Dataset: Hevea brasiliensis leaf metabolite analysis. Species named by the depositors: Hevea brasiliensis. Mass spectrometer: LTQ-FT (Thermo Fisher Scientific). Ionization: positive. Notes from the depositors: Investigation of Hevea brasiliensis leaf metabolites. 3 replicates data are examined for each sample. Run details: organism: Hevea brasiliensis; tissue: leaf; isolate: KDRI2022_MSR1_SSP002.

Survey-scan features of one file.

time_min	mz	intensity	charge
28.46	380.032	5.9e4	1
28.49	309.998	3.3e4	-
28.54	586.249	1.4e5	1
28.54	377.042	3.6e4	-
28.57	591.205	2.3e5	1
28.57	551.212	1.0e5	1
28.57	591.196	3.5e4	-
28.77	621.215	7.7e4	1
28.77	616.260	5.1e4	-
28.80	235.181	1.0e5	1
28.80	380.032	5.7e4	1
28.92	235.181	8.8e4	1
29.06	377.042	3.7e4	-
29.09	379.039	2.7e4	-
29.30	540.190	2.9e4	1
29.39	377.042	3.6e4	-
29.64	235.181	9.3e4	-
29.66	379.039	2.7e4	-
29.69	376.038	2.2e5	1
29.69	380.032	6.5e4	-
29.72	591.205	1.7e5	1
29.72	586.250	8.0e4	1
29.72	591.196	2.8e4	-
29.74	235.181	1.1e5	-
29.74	235.177	5.6e4	-
29.74	309.998	4.7e4	1
29.82	376.029	4.3e4	-
29.96	235.181	1.0e5	-
30.25	305.579	3.4e4	-
30.28	695.114	5.0e4	1
30.31	633.133	8.4e4	-
30.31	935.213	5.7e4	2
30.31	630.125	3.1e4	2
30.33	611.161	1.6e6	1
30.33	611.137	3.2e5	1
30.33	630.135	2.3e5	2
30.33	1243.298	1.6e5	1
30.33	633.116	1.3e5	1
30.33	345.571	1.1e5	-
30.33	1221.315	1.1e5	1
30.33	612.155	7.8e4	1
30.33	305.581	6.4e4	2
30.33	305.574	5.6e4	-
30.33	316.571	4.2e4	-
30.33	316.564	3.9e4	-
30.33	630.108	3.4e4	2
30.36	633.143	7.5e5	1
30.36	1219.435	2.8e4	1
30.38	309.999	3.6e4	-
30.49	235.181	9.6e4	-
30.54	235.180	1.1e5	-
30.66	538.229	1.5e5	1
30.66	543.184	1.3e5	1
30.66	503.191	1.1e5	1
30.66	235.181	9.0e4	-
30.66	540.244	3.4e4	1
30.66	379.039	2.7e4	-
30.69	545.200	3.3e4	1
30.72	235.180	1.1e5	1
30.78	380.032	5.4e4	-
30.92	235.181	9.4e4	-
30.92	377.042	4.3e4	-
31.02	573.195	1.5e5	1
31.02	568.239	9.8e4	1
31.02	380.032	5.8e4	1
31.05	376.038	2.4e5	-
31.05	533.202	7.5e4	1
31.05	309.998	5.4e4	-
31.05	469.354	2.8e4	-
31.27	235.181	1.1e5	-
31.48	309.998	5.3e4	-
31.48	377.042	3.8e4	-
31.51	380.032	5.4e4	-
31.78	466.106	6.9e4	1
31.78	488.088	3.3e4	1
31.83	951.182	4.6e4	1
31.83	487.079	4.5e4	-
31.83	595.166	4.4e4	1
31.83	293.055	4.3e4	2
31.83	487.069	4.1e4	1
31.83	379.039	3.2e4	-
31.86	465.103	4.6e5	-
31.86	487.085	3.2e5	-
31.86	235.181	1.2e5	-
31.86	465.088	6.4e4	1
31.86	377.042	4.4e4	-
31.86	484.076	4.0e4	2
31.94	380.032	6.4e4	1
31.97	376.035	3.8e4	-
31.97	379.039	3.1e4	-
32.13	380.032	5.6e4	-
32.16	235.181	1.0e5	1
32.16	379.039	2.8e4	-
32.21	380.032	5.7e4	-
32.37	308.001	3.8e4	-
32.43	337.573	3.6e4	2
32.43	568.239	3.2e4	1
32.46	595.166	5.6e5	1
32.46	617.148	4.2e5	1
32.46	595.142	9.4e4	1
32.46	617.123	6.8e4	1
32.46	614.140	5.5e4	2
32.46	377.042	3.9e4	-
32.46	573.195	3.9e4	1
32.46	309.999	3.8e4	-
32.46	1211.308	3.5e4	1
32.46	399.142	3.4e4	1
32.46	619.200	3.3e4	1
32.46	679.119	2.7e4	1
32.49	596.160	2.9e4	-
32.63	376.038	2.2e5	-
32.63	379.039	2.7e4	-
32.66	235.181	1.1e5	-
32.72	545.200	2.9e4	-
32.78	308.001	5.2e4	-
32.78	309.998	5.1e4	-
32.81	538.228	1.0e5	1
32.81	543.184	8.5e4	1
32.84	625.177	3.8e4	1
32.91	551.103	2.8e4	1
33.18	603.206	1.5e5	1
33.18	598.250	1.3e5	1
33.18	235.181	9.1e4	1
33.18	419.170	3.9e4	1
33.18	351.115	2.8e4	2
33.21	603.181	3.3e4	1
33.21	603.196	2.7e4	-
33.31	667.298	5.5e4	1
33.34	377.042	3.5e4	-
33.56	235.181	1.2e5	1
33.56	380.032	5.6e4	1
33.56	377.042	4.2e4	-
33.56	379.039	3.2e4	-
33.64	235.181	8.4e4	1
33.74	308.001	5.8e4	1
33.74	377.042	4.4e4	-
33.76	393.188	1.5e5	1
33.76	371.207	8.5e4	1
33.76	388.233	7.7e4	1
33.76	469.354	2.7e4	1
33.79	393.178	2.9e4	1
33.92	235.181	8.4e4	-
33.97	380.032	5.3e4	1
33.97	729.276	4.6e4	1
33.97	769.269	4.4e4	1
33.97	764.313	4.0e4	1
34.06	471.090	6.4e4	1
34.09	449.108	7.8e4	1
34.18	235.181	1.2e5	1
34.18	377.042	3.9e4	-
34.18	379.039	3.0e4	-
34.26	380.032	5.9e4	-
34.26	625.226	2.9e4	1
34.42	309.998	4.8e4	-
34.42	469.354	2.7e4	-
34.45	577.205	2.7e4	1
34.45	769.268	2.7e4	-
34.61	379.039	2.7e4	-
34.61	469.354	2.6e4	-
34.66	495.184	5.3e4	1
34.69	235.180	9.7e4	-
34.74	308.001	5.3e4	1
34.74	615.169	3.3e4	-
34.76	376.029	5.1e4	-
34.76	377.042	4.9e4	-
34.76	378.026	4.4e4	-
34.76	609.272	4.2e4	-
34.76	810.373	3.5e4	2
34.79	609.281	4.1e5	1
34.79	376.039	2.6e5	1
34.79	810.416	1.7e5	2
34.79	380.032	7.4e4	-
34.79	609.256	6.2e4	1
34.79	748.265	4.7e4	-
34.99	748.264	6.9e4	1
34.99	309.998	5.8e4	-
35.02	1034.554	6.7e4	1
35.02	601.189	3.7e4	1
35.05	528.772	3.7e4	-
35.12	794.324	4.6e4	-
35.19	824.336	2.9e5	1
35.19	627.244	1.8e5	1
35.19	824.319	1.1e5	1
35.19	829.274	1.0e5	1
35.19	824.291	8.9e4	1
35.19	829.245	8.6e4	1
35.19	380.032	5.5e4	-
35.19	891.261	3.2e4	-
35.19	412.155	3.1e4	-
35.22	829.291	3.0e5	1
35.26	764.313	6.1e4	1
35.26	769.269	5.7e4	1
35.30	469.354	2.7e4	-
35.33	794.324	5.9e4	1
35.33	799.280	5.6e4	1
35.48	377.042	4.1e4	-
35.56	769.269	5.8e4	1
35.56	764.314	4.9e4	1
35.67	235.181	1.0e5	-
35.72	235.181	1.5e5	1
35.72	380.032	6.3e4	-
35.72	235.179	5.7e4	-
35.72	308.001	5.7e4	-
35.77	235.181	1.1e5	1
35.80	380.032	6.3e4	-
35.80	379.039	2.7e4	-
35.93	235.181	1.0e5	-
36.05	671.161	1.8e5	1
36.05	309.998	4.8e4	-
36.05	693.143	4.7e4	1
36.05	671.150	4.7e4	-
36.05	671.131	3.0e4	-
36.11	529.223	2.8e4	-
36.11	523.207	2.7e4	-
36.15	619.277	3.3e4	-
36.21	641.151	7.7e4	1
36.21	447.220	7.1e4	-
36.21	442.265	6.7e4	-
36.21	509.191	3.1e4	-
36.25	376.038	2.5e5	1
36.25	380.032	6.8e4	1
36.47	380.032	5.9e4	-
36.47	469.354	2.8e4	-
36.56	309.998	4.8e4	-
36.60	810.400	4.2e4	-
36.60	379.039	2.8e4	-
36.63	309.999	4.1e4	-
36.72	380.032	4.5e4	1
36.90	235.181	1.1e5	-
36.90	655.166	6.6e4	1
36.94	469.354	2.7e4	-
36.97	607.216	1.2e5	1
36.97	380.032	5.3e4	1
36.97	602.260	5.2e4	1
36.97	549.212	3.2e4	-
37.11	377.042	3.9e4	-
37.17	833.301	2.9e4	1
37.27	376.038	2.6e5	-
37.27	235.181	1.6e5	-
37.27	380.032	7.2e4	-
37.34	607.216	5.1e4	1
37.43	380.032	6.1e4	1
37.43	377.042	4.1e4	-
37.43	1030.394	3.4e4	1
37.43	379.039	2.8e4	-
37.43	1035.348	2.7e4	1
37.46	469.354	3.4e4	1
37.49	235.181	1.1e5	-
37.52	633.293	1.3e5	1
37.52	633.283	3.0e4	-
37.55	655.274	3.3e4	1
37.64	810.902	4.5e4	2
37.64	377.042	4.2e4	-
37.64	379.039	3.1e4	-
37.64	236.184	2.6e4	-
37.77	376.038	2.1e5	1
37.77	380.032	5.3e4	1
37.80	235.181	1.2e5	-
37.83	309.998	4.5e4	1
37.96	667.236	4.5e4	1
38.00	377.042	3.3e4	-
38.03	309.998	5.6e4	-
38.10	308.002	3.7e4	-
38.16	380.032	5.1e4	1
38.20	833.300	6.2e4	1
38.20	637.226	3.0e4	-
38.36	605.200	2.9e4	1
38.45	607.216	9.4e4	1
38.45	380.032	5.3e4	-
38.48	377.042	4.3e4	-
38.48	469.354	3.5e4	1
38.51	235.181	1.5e5	-
38.51	609.272	4.3e4	-
38.54	833.300	4.7e4	1
38.54	309.999	4.4e4	-
38.60	479.189	3.0e4	1
38.77	235.181	1.0e5	-
38.83	377.042	3.2e4	-
38.86	607.215	3.2e4	1
38.90	235.181	9.3e4	1
39.06	308.001	4.6e4	-
39.26	235.181	9.4e4	1
39.26	308.001	4.5e4	1
39.53	380.032	4.7e4	-
39.83	235.181	1.2e5	1
39.86	380.032	4.5e4	1
40.10	308.001	5.1e4	-
40.10	380.032	4.2e4	-
40.10	469.354	3.0e4	-
40.33	380.032	5.0e4	1
40.76	380.032	4.7e4	-
40.94	540.612	2.7e4	-
40.97	235.181	1.3e5	1
40.97	235.177	5.8e4	-
40.97	309.998	5.4e4	-
40.97	308.001	5.3e4	-
41.00	376.038	1.9e5	1
41.00	380.032	5.3e4	-
41.00	609.272	4.1e4	-
41.21	309.998	4.0e4	-
41.72	235.181	9.8e4	1
41.75	380.032	4.2e4	-
41.83	235.181	1.1e5	1
41.97	235.181	1.2e5	1
41.97	377.042	2.8e4	-
42.08	699.357	7.4e5	1
42.08	659.364	2.1e5	1
42.08	376.038	1.6e5	-
42.08	353.269	8.2e4	1
42.08	497.311	7.1e4	-
42.08	694.419	5.9e4	1
42.08	515.322	5.3e4	1
42.08	309.998	5.3e4	1
42.08	1125.686	5.0e4	1
42.08	761.328	4.9e4	1
42.08	358.165	4.1e4	-
42.08	1118.723	3.2e4	1
42.08	767.345	2.9e4	1
42.08	677.392	2.6e4	1
42.11	694.402	1.0e6	1
42.11	677.375	5.3e5	1
42.11	694.370	2.5e5	1
42.11	694.389	2.4e5	1
42.11	699.325	2.1e5	1
42.11	699.345	1.9e5	1
42.11	1375.724	1.4e5	1
42.11	1370.769	1.2e5	1
42.11	677.364	1.1e5	-
42.11	696.349	6.7e4	2
42.11	347.192	6.3e4	2
42.11	347.201	5.9e4	2
42.11	349.670	5.4e4	-
42.11	338.687	4.4e4	-
42.11	380.032	4.1e4	-
42.11	349.678	3.5e4	2
42.11	347.198	3.2e4	2
42.11	349.676	2.7e4	2
42.11	1285.648	2.7e4	1
42.18	349.671	2.8e4	2
42.36	235.181	1.1e5	1
42.36	380.032	3.7e4	1
42.42	409.162	3.7e4	1
42.46	599.410	6.5e4	1
42.53	235.181	1.0e5	-
42.57	694.402	1.0e5	1
42.57	699.357	9.1e4	1
42.57	380.032	3.4e4	-
42.57	677.375	3.2e4	1
42.61	308.001	4.0e4	-
42.77	235.181	6.4e4	-
42.86	271.188	9.7e4	1
42.89	380.032	3.4e4	1
42.96	271.188	4.3e4	-
43.11	235.181	8.9e4	-
43.46	235.181	9.2e4	-
43.50	696.417	1.4e5	1
43.53	701.373	1.5e5	1
43.53	679.391	4.0e4	1
43.53	701.340	2.6e4	1
43.73	235.181	9.4e4	-
43.87	235.181	8.1e4	1
44.25	235.181	8.8e4	1
44.64	235.180	8.4e4	1
44.72	677.373	9.6e4	1
44.72	672.417	8.1e4	1
44.72	655.391	3.0e4	1
44.94	532.348	6.0e5	1
44.94	537.304	3.7e5	1
44.94	1051.619	2.3e5	1
44.94	497.311	1.4e5	1
44.94	1046.664	1.3e5	1
44.94	353.269	1.1e5	1
44.94	532.329	9.0e4	1
44.94	515.322	7.1e4	1
44.94	1123.597	6.9e4	1
44.94	537.284	6.3e4	1
44.94	1029.637	3.3e4	1
44.94	1051.545	3.1e4	1
44.94	553.278	2.9e4	1
44.97	235.181	6.3e4	-
44.97	1051.592	3.4e4	1
45.15	376.038	1.0e5	1
45.15	380.032	2.8e4	1
45.30	308.001	3.7e4	-
45.33	532.348	6.5e4	-
45.45	698.433	1.2e5	1
45.45	703.388	8.7e4	1
45.57	235.181	7.8e4	-
45.96	309.999	3.1e4	-
46.20	235.181	7.0e4	1
46.81	309.998	3.3e4	-
47.17	235.181	4.5e4	1
47.37	235.181	4.6e4	1
47.70	1123.679	2.1e5	-
47.81	643.253	6.9e4	1
47.81	621.271	5.5e4	1
47.85	235.181	3.7e4	-
48.00	235.181	4.2e4	-
48.20	309.998	3.4e4	-
48.32	1124.683	1.4e5	-
